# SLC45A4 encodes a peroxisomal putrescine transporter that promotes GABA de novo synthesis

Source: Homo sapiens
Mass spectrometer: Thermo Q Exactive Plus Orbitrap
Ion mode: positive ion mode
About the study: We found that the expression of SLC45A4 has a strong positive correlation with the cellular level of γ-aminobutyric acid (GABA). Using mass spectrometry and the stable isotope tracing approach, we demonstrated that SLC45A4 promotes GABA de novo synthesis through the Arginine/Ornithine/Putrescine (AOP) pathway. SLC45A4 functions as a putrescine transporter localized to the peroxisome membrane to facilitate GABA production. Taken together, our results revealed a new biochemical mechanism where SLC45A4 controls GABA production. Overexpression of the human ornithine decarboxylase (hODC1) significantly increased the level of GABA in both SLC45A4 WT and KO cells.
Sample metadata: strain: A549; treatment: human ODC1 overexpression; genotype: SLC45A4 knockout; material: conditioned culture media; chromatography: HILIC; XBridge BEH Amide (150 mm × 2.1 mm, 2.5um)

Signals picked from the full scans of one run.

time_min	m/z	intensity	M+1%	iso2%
6.19	105.996	6.0e6	-	-
6.19	866.980	2.2e6	-	-
6.19	165.013	1.3e6	-	-
6.19	509.948	1.2e6	-	-
6.19	255.986	1.2e6	-	-
6.19	375.966	1.1e6	25	-
6.19	714.955	1.1e6	-	-
6.19	726.936	9.9e5	-	-
6.19	644.932	9.7e5	11	-
6.19	808.939	9.3e5	23	-
6.19	524.953	7.2e5	-	-
6.19	621.473	6.7e5	-	-
6.19	703.476	5.7e5	-	-
6.19	442.950	5.4e5	-	-
6.19	878.960	5.2e5	-	-
6.19	501.995	4.6e5	36	-
6.19	738.915	4.1e5	-	-
6.19	732.496	4.1e5	-	-
6.19	695.967	4.0e5	-	-
6.19	334.984	3.8e5	-	-
6.19	789.949	3.2e5	-	-
6.19	949.986	3.2e5	-	-
6.20	702.974	5.7e6	17	3
6.20	105.027	7.9e5	-	-
6.20	786.955	7.7e5	-	-
6.20	572.963	4.9e5	-	-
6.20	785.479	4.5e5	-	-
6.20	170.978	3.7e5	-	-
6.20	600.970	3.5e5	-	-
6.20	830.951	3.2e5	-	-
6.20	704.953	9.6e5	-	-
6.20	550.949	9.2e5	-	-
6.20	606.956	7.2e5	-	-
6.20	767.937	6.2e5	-	-
6.20	685.934	5.8e5	-	-
6.20	715.457	3.3e5	-	-
6.21	632.952	1.1e6	-	-
6.21	360.947	6.7e5	-	-
6.21	890.941	4.6e5	30	-
6.21	468.946	3.9e5	-	-
6.22	226.988	1.8e7	-	-
6.22	374.962	1.3e7	-	-
6.22	270.977	2.0e6	-	-
6.22	540.948	1.5e6	-	-
6.22	622.951	1.3e6	-	-
6.22	621.976	1.2e6	-	-
6.22	106.997	1.1e6	-	-
6.22	496.958	6.2e5	-	-
6.22	187.078	5.3e5	-	-
6.22	603.931	4.0e5	-	-
6.22	674.455	3.8e5	-	-
6.22	592.453	3.0e5	-	-
6.22	83.061	1.5e6	-	-
6.22	518.966	1.1e6	-	-
6.22	458.945	8.2e5	-	-
6.22	105.027	8.1e5	-	-
6.22	849.940	4.6e5	-	-
6.22	269.141	4.6e5	-	-
6.22	294.963	3.3e5	-	-
6.23	508.991	3.5e5	-	-
6.23	562.930	8.8e5	-	-
6.23	414.955	5.3e5	-	-
6.25	144.985	4.9e5	-	-
6.25	105.043	1.7e6	-	-
6.26	105.026	6.6e5	-	-
6.26	436.963	3.5e5	-	-
6.26	480.927	7.7e5	-	-
6.27	104.959	5.5e5	-	-
6.27	186.916	3.4e5	-	-
6.28	128.954	2.6e7	-	-
6.28	250.949	3.3e6	-	-
6.28	140.068	3.2e6	-	-
6.28	376.942	1.5e6	-	-
6.28	332.952	1.3e6	9	-
6.28	118.086	8.3e5	-	-
6.28	398.924	7.9e5	-	-
6.28	305.157	4.4e5	-	-
6.28	706.932	3.3e5	-	-
6.28	460.924	3.0e5	-	-
6.28	133.982	1.0e6	-	-
6.28	261.131	8.1e5	11	-
6.29	106.972	7.5e5	-	-
6.29	624.930	3.9e5	-	-
6.29	520.945	3.9e5	-	-
6.29	542.928	3.7e5	-	-
6.29	273.167	3.3e5	-	-
6.30	210.957	1.7e6	-	-
6.30	74.097	8.3e5	-	-
6.30	294.939	7.7e5	-	-
6.30	217.105	2.1e6	11	14
6.30	316.921	9.7e5	-	-
6.30	201.073	6.2e5	-	-
6.31	365.136	8.0e5	-	-
6.31	337.104	6.4e5	-	-
6.32	261.110	6.7e5	15	-
6.32	272.957	3.8e5	-	-
6.32	245.100	3.6e5	-	-
6.32	173.078	2.9e6	7	-
6.32	139.011	3.9e5	-	-
6.33	171.063	3.4e5	-	-
